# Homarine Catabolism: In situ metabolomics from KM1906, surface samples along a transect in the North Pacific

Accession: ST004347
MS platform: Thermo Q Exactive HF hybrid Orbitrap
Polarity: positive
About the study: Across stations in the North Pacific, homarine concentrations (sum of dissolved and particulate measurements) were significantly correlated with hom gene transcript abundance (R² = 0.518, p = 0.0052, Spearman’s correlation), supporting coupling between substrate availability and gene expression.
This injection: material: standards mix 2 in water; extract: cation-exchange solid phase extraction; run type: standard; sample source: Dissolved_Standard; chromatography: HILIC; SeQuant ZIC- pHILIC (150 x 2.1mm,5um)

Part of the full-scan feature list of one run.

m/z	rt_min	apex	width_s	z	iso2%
366.374	7.53	3.5e4	10	-	-
568.208	7.53	2.6e4	7	-	-
172.133	7.53	2.6e4	8	-	-
297.243	7.53	2.5e4	5	-	-
183.138	7.53	2.4e4	6	-	-
438.379	7.55	3.3e4	9	-	-
126.896	7.56	4.3e4	22	-	-
213.185	7.56	3.1e4	9	-	-
117.103	7.56	2.8e4	14	-	-
60.058	7.58	5.2e4	8	-	-
180.982	7.58	4.4e4	35	-	-
226.107	7.58	3.1e4	12	-	-
204.087	7.58	2.5e4	5	-	-
162.009	7.59	3.4e4	15	-	-
99.092	7.59	2.6e4	10	-	-
169.086	7.59	2.5e4	9	-	-
373.062	7.61	4.2e4	16	-	-
183.088	7.61	3.6e4	16	-	-
143.040	7.61	3.4e4	30	-	-
94.041	7.61	3.0e4	15	-	-
139.018	7.61	2.7e4	12	-	-
202.144	7.64	2.8e4	17	-	-
63.064	7.64	2.4e4	14	-	-
315.150	7.65	1.4e5	21	-	-
357.189	7.65	1.1e5	25	-	-
340.349	7.65	4.0e4	25	-	-
153.091	7.65	3.8e4	17	-	-
195.138	7.65	2.8e4	7	-	-
251.991	7.67	3.5e4	19	-	-
324.218	7.67	3.5e4	11	-	-
180.102	7.67	3.4e4	16	-	-
127.050	7.67	3.0e4	22	-	-
113.035	7.67	2.8e4	11	-	-
236.916	7.67	2.6e4	20	-	-
105.070	7.67	2.6e4	24	-	-
166.123	7.68	1.9e5	5	-	-
206.139	7.68	1.3e5	5	-	-
342.178	7.68	1.2e5	25	-	-
250.129	7.68	1.1e5	18	-	-
173.129	7.68	6.1e4	5	-	-
